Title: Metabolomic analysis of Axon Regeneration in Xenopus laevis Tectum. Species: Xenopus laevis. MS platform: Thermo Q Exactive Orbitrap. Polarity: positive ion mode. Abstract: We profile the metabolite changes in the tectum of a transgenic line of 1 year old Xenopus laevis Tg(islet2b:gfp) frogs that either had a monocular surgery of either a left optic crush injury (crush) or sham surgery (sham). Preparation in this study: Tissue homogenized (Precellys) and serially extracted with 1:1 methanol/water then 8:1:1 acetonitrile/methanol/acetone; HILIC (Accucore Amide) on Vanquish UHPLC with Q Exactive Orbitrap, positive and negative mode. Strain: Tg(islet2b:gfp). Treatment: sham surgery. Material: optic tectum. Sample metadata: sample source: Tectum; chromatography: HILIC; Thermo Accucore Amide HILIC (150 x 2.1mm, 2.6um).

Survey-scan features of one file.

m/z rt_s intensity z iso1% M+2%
540.3723 105 2.8e5 1 35 -
574.9091 105 2.7e5 - - -
556.4400 105 2.6e5 - - -
484.3824 105 2.6e5 - - -
270.2782 105 2.5e5 - - -
708.4864 105 2.5e5 1 33 -
528.4088 105 2.4e5 - - -
158.1535 105 2.4e5 - - -
305.1671 105 2.3e5 - - -
564.3570 105 2.3e5 - - -
368.4237 105 2.3e5 - - -
376.2578 105 2.3e5 - - -
115.1229 105 2.2e5 - - -
285.2890 105 2.2e5 - - -
614.4817 105 2.2e5 - - -
372.2578 105 2.0e5 - - -
586.4503 105 2.0e5 - - -
742.4474 105 2.0e5 1 52 -
338.2596 105 1.8e5 - - -
328.1101 105 1.7e5 - - -
242.2834 105 1.7e5 - - -
101.1075 105 1.6e5 - - -
658.5076 105 1.6e5 - - -
206.0759 105 1.6e5 - - -
181.0555 105 1.5e5 - - -
285.3270 105 1.5e5 - - -
337.1451 105 1.5e5 - - -
243.1547 105 1.4e5 - - -
572.4348 105 1.4e5 - - -
263.1203 105 1.4e5 - - -
312.3614 105 1.3e5 - - -
447.3814 105 1.3e5 - - -
502.3719 105 1.3e5 - - -
411.1604 105 1.3e5 - - -
795.5192 105 1.3e5 - - -
452.3930 105 1.2e5 - - -
546.3981 105 1.2e5 - - -
374.3403 105 1.2e5 - - -
91.0544 105 1.1e5 - - -
630.4764 105 1.1e5 - - -
